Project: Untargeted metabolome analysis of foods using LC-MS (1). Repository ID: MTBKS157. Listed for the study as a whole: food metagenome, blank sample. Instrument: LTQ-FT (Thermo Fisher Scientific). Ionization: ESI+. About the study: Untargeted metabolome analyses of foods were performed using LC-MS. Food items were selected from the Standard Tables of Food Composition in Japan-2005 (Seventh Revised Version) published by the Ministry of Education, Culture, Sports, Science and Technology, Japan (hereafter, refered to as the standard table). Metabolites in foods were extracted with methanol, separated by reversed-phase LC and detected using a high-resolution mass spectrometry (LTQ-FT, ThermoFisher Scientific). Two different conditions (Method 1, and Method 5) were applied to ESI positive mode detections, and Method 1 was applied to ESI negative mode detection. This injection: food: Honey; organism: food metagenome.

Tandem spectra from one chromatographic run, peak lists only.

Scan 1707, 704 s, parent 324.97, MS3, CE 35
strong (>30%): 134.8910 219.1969 235.1656 288.0067

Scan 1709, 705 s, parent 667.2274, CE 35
strong (>30%): 325.0667 509.4384 650.5405
medium (5-30%): 385.2977 486.1050 537.7817 648.5774 649.3087

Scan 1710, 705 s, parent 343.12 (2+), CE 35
strong (>30%): 324.9547
weak (<5%): 288.7424

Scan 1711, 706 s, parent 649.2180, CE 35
strong (>30%): 325.0078 325.9812 487.2741 487.9993 592.1702
medium (5-30%): 199.0848 208.1658 289.2585 311.3479 369.4088 375.4459 383.4527 486.5084 632.5602

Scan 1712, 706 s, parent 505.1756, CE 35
strong (>30%): 325.1014
medium (5-30%): 162.9165 239.3010 271.0286 307.0804 335.1846 458.5339 468.1524 487.4590
weak (<5%): 144.9105

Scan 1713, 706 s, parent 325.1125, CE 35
strong (>30%): 162.8261 163.9132 271.9576 289.9952
medium (5-30%): 127.1057 127.9736 144.9058 145.9344 253.9536 259.8544 269.2283 307.8655
weak (<5%): 186.0141 270.2558

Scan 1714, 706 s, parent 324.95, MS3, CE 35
strong (>30%): 144.8875 162.8676 270.9417 307.2088
medium (5-30%): 181.3602 247.0010 288.5444

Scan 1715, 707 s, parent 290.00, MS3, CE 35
strong (>30%): 254.2065 272.0706

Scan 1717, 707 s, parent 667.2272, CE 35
strong (>30%): 473.3749 486.9885 558.6255 648.9410
medium (5-30%): 343.1667 415.2528 485.7943 611.4042 649.6017

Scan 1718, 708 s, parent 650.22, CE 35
strong (>30%): 324.7826 326.0797 606.2811
medium (5-30%): 283.2446 289.1878 343.8110 470.4904 560.6612 631.4873

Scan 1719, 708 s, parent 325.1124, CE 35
strong (>30%): 162.8293 163.9293 272.0301 290.1130
medium (5-30%): 126.8799 127.9710 144.8529 145.9783 254.0513 259.1987 259.9768 308.0573

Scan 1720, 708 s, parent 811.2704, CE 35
strong (>30%): 375.3541 478.3444 649.0524 712.3650 793.4048
medium (5-30%): 259.2339 333.3969 464.5472 486.3503 498.1649 629.7349 766.9704

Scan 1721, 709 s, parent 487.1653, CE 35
strong (>30%): 324.9409 326.0868
medium (5-30%): 146.0674 162.9307 271.0338 289.2938 290.0928 440.4018 441.2896 460.8693
weak (<5%): 470.0294

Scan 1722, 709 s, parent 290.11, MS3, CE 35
strong (>30%): 253.6964 272.0737
medium (5-30%): 126.7871 163.7116 194.0171 211.9742 214.6021 224.2656 230.3362 234.1440 236.2145 242.0495 244.3169 254.3182

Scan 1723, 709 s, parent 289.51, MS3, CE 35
strong (>30%): 272.2298

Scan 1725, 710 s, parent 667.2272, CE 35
strong (>30%): 289.0381 325.3038 505.0808 535.7460 595.4031 649.6163
medium (5-30%): 341.3098 385.1684 389.9933 402.7219 486.2650 613.1180

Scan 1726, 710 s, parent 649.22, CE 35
strong (>30%): 325.0610 486.7430
medium (5-30%): 228.8238 271.1851 288.7627 324.3395
weak (<5%): 205.2036 343.0165 383.2612 487.4093

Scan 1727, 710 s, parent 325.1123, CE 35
strong (>30%): 272.1097 289.8752
medium (5-30%): 144.8771 146.0286 162.8276 163.8967 253.9640 259.3185 260.1253 269.1663 289.2250 307.9285
weak (<5%): 270.1911

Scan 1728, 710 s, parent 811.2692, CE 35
strong (>30%): 376.3442 546.4238 648.8272 661.4041 765.8863 793.1025
medium (5-30%): 240.8710 289.1260 457.4687 524.6049 712.6724 730.0373 750.5499 792.2238

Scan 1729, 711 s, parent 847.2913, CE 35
strong (>30%): 344.4098 388.4357 654.2115 714.3654 743.0580 787.4588

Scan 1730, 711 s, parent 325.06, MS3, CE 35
strong (>30%): 288.9175
medium (5-30%): 271.1367

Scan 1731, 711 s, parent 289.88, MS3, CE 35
strong (>30%): 196.0992 271.9629
medium (5-30%): 104.8951 126.9424 127.8035 155.9123 162.9008 164.9435 170.0909 181.6727 216.2502 228.9912 254.0760
weak (<5%): 145.1887

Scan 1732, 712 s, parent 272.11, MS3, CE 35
strong (>30%): 242.0283
medium (5-30%): 98.1243 110.8471 111.9143 128.2380 193.0614 193.8996 218.1395 236.1899 254.1404
weak (<5%): 127.6251 190.3274

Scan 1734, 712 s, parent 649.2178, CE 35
strong (>30%): 288.8643 325.0467 383.4212 468.8560 486.8799
medium (5-30%): 240.9274 253.1059 271.0180 424.6981 442.3401 462.4868 565.2625 587.6182 632.4778

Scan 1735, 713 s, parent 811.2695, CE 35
strong (>30%): 312.7411 480.7095
medium (5-30%): 462.4982 638.6826 766.1556

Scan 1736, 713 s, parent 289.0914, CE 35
strong (>30%): 126.9780 253.0428 271.1206
medium (5-30%): 144.8917 162.9085 171.0282 207.1506 211.0500 222.9865 241.0862
weak (<5%): 178.9145 186.9120 193.0282 234.9484

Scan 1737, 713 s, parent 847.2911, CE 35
strong (>30%): 477.7258 532.6350 550.9706 596.3954 743.5209 788.3817 809.8894 828.5344
medium (5-30%): 671.5739 759.2228

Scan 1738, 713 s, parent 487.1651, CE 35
strong (>30%): 324.9853 325.9229
medium (5-30%): 199.0966 288.8663 289.7487 445.9811 470.3489
weak (<5%): 162.9183 211.1087 242.1402 259.7277 272.0702 310.2184 461.4188

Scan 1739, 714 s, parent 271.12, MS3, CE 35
strong (>30%): 161.0289 240.1548 253.1075
medium (5-30%): 99.0444 134.6960 177.1335 181.0614 193.0801 211.1784 212.0789 216.9902 225.5041 241.2142 242.7838

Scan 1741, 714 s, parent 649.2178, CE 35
strong (>30%): 325.0219 486.9129
medium (5-30%): 270.7336 631.0213
weak (<5%): 289.2900 419.1169 450.5397

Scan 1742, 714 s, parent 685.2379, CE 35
strong (>30%): 325.2943 359.1747 504.2201 522.3757 551.2522 558.5528 648.2708 649.7794 666.6265 667.3563 669.4839
medium (5-30%): 557.1791 557.8648 598.3326

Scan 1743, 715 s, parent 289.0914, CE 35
strong (>30%): 127.0939 252.9957 271.0055
medium (5-30%): 144.9521 162.8717 222.9769 225.1003 235.0421
weak (<5%): 98.8574 161.1836 180.9888 211.0547 224.1107 240.9568

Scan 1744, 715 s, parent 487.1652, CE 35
strong (>30%): 325.1538 325.9720
medium (5-30%): 146.0437 164.0119 241.1847 247.1154 259.0367 289.0396 289.8932 319.3769 321.2641 452.3582
weak (<5%): 162.9817 434.0531

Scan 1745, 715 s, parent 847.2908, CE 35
strong (>30%): 329.2209 413.1934 424.8030 504.6842 522.4507 535.2745 611.5323 803.3806
medium (5-30%): 375.9968

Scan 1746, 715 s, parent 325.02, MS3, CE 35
strong (>30%): 134.5073 259.1677 270.6840 277.5209 289.0135 307.2805
medium (5-30%): 144.8353

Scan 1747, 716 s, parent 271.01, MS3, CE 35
strong (>30%): 253.0346
medium (5-30%): 113.0894 120.9422 126.6619 149.1697 154.9376 165.0398 171.1819 176.9536 190.1147 193.1707 222.9740 234.9569
weak (<5%): 167.1104

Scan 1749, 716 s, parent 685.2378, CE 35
strong (>30%): 352.9369 359.0081 395.8668 522.5694 526.7333 648.8963 666.3300 667.0709
medium (5-30%): 236.2583 324.8029 357.2375 562.5525 594.3983 603.8116

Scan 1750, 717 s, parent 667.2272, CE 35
strong (>30%): 325.6646 415.2433 650.0077
medium (5-30%): 327.3447 341.3333 385.3135 439.2960 489.2666 504.4543 505.5543 535.4039 570.6908 650.6104

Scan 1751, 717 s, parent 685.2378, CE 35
strong (>30%): 208.1716 363.3839 469.0416 493.0406 523.0004 524.2820 525.3759 609.4572 667.6857
medium (5-30%): 219.1120 227.1293 269.2505 325.3019 397.2104

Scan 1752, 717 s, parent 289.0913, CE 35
strong (>30%): 127.0014 253.0085 270.9942
medium (5-30%): 108.9924 144.9037 163.0051 199.1275 211.0537 222.8447 235.0071 243.1269 261.1689
weak (<5%): 206.9815 229.0430

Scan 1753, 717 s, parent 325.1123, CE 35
strong (>30%): 290.9456
medium (5-30%): 126.8523 144.9812 162.8452 164.9079 260.7227 271.0060 272.9742 288.9215 290.2152 309.1679
weak (<5%): 163.9816 253.1454 254.9953

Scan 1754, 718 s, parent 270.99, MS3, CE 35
strong (>30%): 235.1464 242.9191
medium (5-30%): 136.8954 156.9124 174.8459 180.9403 183.1546 210.8691 212.6759 253.1342

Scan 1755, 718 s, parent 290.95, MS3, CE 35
strong (>30%): 99.1145 164.7580 212.0681 243.0413 263.1583 273.2379

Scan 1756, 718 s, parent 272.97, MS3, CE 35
strong (>30%): 150.1667 218.8640 224.9598 255.0099
medium (5-30%): 126.9066 146.0532 154.9743 179.0186 245.1053

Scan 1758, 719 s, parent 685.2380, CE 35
strong (>30%): 269.1577 504.2960 557.5203 581.4930 609.2815 639.4829 666.4901
medium (5-30%): 357.7075 385.8139 437.2401 477.4649 636.1986 638.6357 641.9481

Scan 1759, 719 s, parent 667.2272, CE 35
strong (>30%): 306.8699 519.5614 595.6710
medium (5-30%): 308.9730 384.8040 487.5571 507.4536 570.6529 598.7783 648.7391 649.6126 650.3858

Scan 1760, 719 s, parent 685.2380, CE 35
strong (>30%): 363.8875 488.4919 667.4604 668.3547
medium (5-30%): 264.9767 455.3310 610.3137

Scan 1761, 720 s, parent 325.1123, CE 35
strong (>30%): 290.8137
medium (5-30%): 144.9782 162.8116 164.9577 258.9015 271.0708 273.0684 288.9668 309.0026
weak (<5%): 224.9126 253.0589 255.0680 259.7488

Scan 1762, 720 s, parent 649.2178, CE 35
strong (>30%): 326.1926 592.3400 596.9484
medium (5-30%): 206.8934 252.8438 318.1415 324.9144 326.9704 458.1660 632.4481 634.3017

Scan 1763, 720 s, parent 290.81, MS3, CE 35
strong (>30%): 147.1501 193.3413 200.7099 253.0980 273.1830
medium (5-30%): 98.8672 255.0994

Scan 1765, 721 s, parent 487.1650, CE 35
strong (>30%): 324.9147
medium (5-30%): 288.9455
weak (<5%): 144.9608 271.0949 306.9181

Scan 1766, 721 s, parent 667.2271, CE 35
strong (>30%): 265.1658 384.9846 414.6896 487.7877 579.4545 650.4621
medium (5-30%): 326.3478 353.0268 458.2849 546.8992 562.0334 621.6019 624.5615 640.2552

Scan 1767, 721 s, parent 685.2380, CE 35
strong (>30%): 223.1859 324.2728 379.4404 404.6987 433.0608 487.4896 522.8173 540.2741 609.3611 668.4419
medium (5-30%): 341.0172 545.7188 597.5851 667.1539

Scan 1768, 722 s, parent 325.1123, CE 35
strong (>30%): 290.7743
medium (5-30%): 144.8488 162.8919 164.9047 261.1679 272.9797 288.8508 309.1262
weak (<5%): 126.9007 218.9374 224.7557 255.0365 259.3167 270.8970

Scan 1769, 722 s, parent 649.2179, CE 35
strong (>30%): 253.2299 288.7115 325.2896 325.9141 326.9511 384.3431 472.5312 482.4751 488.3751 505.2033 508.7895 603.7473 615.7593 633.5617

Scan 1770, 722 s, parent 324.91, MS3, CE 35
strong (>30%): 289.0132
medium (5-30%): 144.7051 211.1352 259.0359 307.3994
weak (<5%): 162.3839

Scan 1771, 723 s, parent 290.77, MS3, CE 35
strong (>30%): 230.1697 273.3458
medium (5-30%): 129.1141

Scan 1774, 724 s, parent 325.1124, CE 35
strong (>30%): 288.8467
medium (5-30%): 144.8332 162.8596 252.9091 258.8931 271.0383 288.2091 307.0295
weak (<5%): 247.0148 258.2030

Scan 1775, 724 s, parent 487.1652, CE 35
strong (>30%): 325.0179
medium (5-30%): 162.9003 270.9678 307.0283 324.3176
weak (<5%): 258.7562 468.8958

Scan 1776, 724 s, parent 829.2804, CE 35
strong (>30%): 486.9678 612.4579 697.6003
medium (5-30%): 429.0721 432.4010 443.2031 481.8145 649.5589 810.9407
